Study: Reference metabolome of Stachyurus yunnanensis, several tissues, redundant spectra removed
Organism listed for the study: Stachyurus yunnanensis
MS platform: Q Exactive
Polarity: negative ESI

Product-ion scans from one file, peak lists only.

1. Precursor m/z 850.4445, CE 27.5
LARGE, > 50 %:
61.9883
SMALL, ≤ 10 %:
96.9602

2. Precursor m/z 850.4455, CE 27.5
LARGE, > 50 %:
61.9883

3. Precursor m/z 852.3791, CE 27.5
LARGE, > 50 %:
61.9883
SMALL, ≤ 10 %:
96.9602

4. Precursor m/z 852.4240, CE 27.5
LARGE, > 50 %:
61.9883
SMALL, ≤ 10 %:
82.9542

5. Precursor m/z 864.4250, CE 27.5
LARGE, > 50 %:
61.9884

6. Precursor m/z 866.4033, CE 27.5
LARGE, > 50 %:
61.9883

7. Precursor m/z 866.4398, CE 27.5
LARGE, > 50 %:
61.9883
SMALL, ≤ 10 %:
96.9602

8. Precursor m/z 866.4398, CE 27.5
LARGE, > 50 %:
61.9883
SMALL, ≤ 10 %:
96.9602

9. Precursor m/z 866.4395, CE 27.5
LARGE, > 50 %:
61.9883

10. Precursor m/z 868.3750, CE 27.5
LARGE, > 50 %:
61.9883
SMALL, ≤ 10 %:
96.9602; 114.9342

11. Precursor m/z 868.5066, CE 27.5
LARGE, > 50 %:
61.9883
SMALL, ≤ 10 %:
69.1825

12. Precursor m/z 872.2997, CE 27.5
LARGE, > 50 %:
61.9883

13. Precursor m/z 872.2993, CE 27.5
LARGE, > 50 %:
61.9884

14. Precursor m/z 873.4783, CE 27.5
LARGE, > 50 %:
116.9288; 309.2083
MEDIUM, 10–50 %:
70.0877; 88.9882; 197.1189; 211.1327; 253.0923; 291.1971; 873.4738
SMALL, ≤ 10 %:
99.9260

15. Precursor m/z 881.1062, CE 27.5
LARGE, > 50 %:
299.9914; 300.9990; 433.0415
MEDIUM, 10–50 %:
447.0572
SMALL, ≤ 10 %:
200.0117; 216.0069; 244.0015; 302.0034; 434.0446; 448.0610

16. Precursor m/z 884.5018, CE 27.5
LARGE, > 50 %:
61.9883

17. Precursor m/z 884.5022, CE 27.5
LARGE, > 50 %:
61.9883
SMALL, ≤ 10 %:
207.1037

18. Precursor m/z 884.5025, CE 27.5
LARGE, > 50 %:
61.9883

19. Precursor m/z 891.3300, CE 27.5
LARGE, > 50 %:
217.0871
MEDIUM, 10–50 %:
188.0480; 189.0558; 243.1028; 261.1134; 349.0935
SMALL, ≤ 10 %:
174.0688; 203.0715; 204.0791; 214.0637

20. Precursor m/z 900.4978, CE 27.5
LARGE, > 50 %:
80.9651; 96.9605; 116.9287; 171.1032; 190.9347; 296.9406
MEDIUM, 10–50 %:
315.3059

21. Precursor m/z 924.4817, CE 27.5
LARGE, > 50 %:
69.9542; 100.8765; 462.5362; 894.5557

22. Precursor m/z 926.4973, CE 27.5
LARGE, > 50 %:
69.3506
MEDIUM, 10–50 %:
65.9371; 69.3545; 71.4938; 78.0022; 98.2268; 103.0151; 232.7218; 234.6556; 261.5839

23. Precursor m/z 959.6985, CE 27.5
LARGE, > 50 %:
471.3483
SMALL, ≤ 10 %:
472.3523

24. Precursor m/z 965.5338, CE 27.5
LARGE, > 50 %:
183.1392; 227.1291
MEDIUM, 10–50 %:
165.1287
SMALL, ≤ 10 %:
96.9605; 184.1431; 209.1187; 300.9998

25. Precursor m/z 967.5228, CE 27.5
LARGE, > 50 %:
103.0150
SMALL, ≤ 10 %:
75.0089; 209.1190; 255.2334; 397.1366

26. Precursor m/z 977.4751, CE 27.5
LARGE, > 50 %:
487.3426; 488.3464; 489.3539; 977.4749
MEDIUM, 10–50 %:
87.0088; 190.0635; 315.1604; 490.3595
SMALL, ≤ 10 %:
271.1343; 325.1447

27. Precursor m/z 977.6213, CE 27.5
LARGE, > 50 %:
327.2178
MEDIUM, 10–50 %:
211.1342; 229.1446
SMALL, ≤ 10 %:
85.0296; 97.0661; 171.1029; 183.1391; 221.1183; 239.1288; 291.1970

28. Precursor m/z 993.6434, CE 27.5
LARGE, > 50 %:
485.3277; 993.6448
SMALL, ≤ 10 %:
87.0088; 121.0294; 211.1339; 360.0831; 459.3657; 486.3304

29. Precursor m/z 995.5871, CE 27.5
LARGE, > 50 %:
515.2784
SMALL, ≤ 10 %:
300.9980; 466.5315; 516.2809

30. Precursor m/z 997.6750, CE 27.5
LARGE, > 50 %:
487.3434; 997.6753
MEDIUM, 10–50 %:
96.9602
SMALL, ≤ 10 %:
209.1183; 488.3482

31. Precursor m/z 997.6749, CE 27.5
LARGE, > 50 %:
487.3435; 997.6761
SMALL, ≤ 10 %:
96.9602; 409.3149; 488.3475
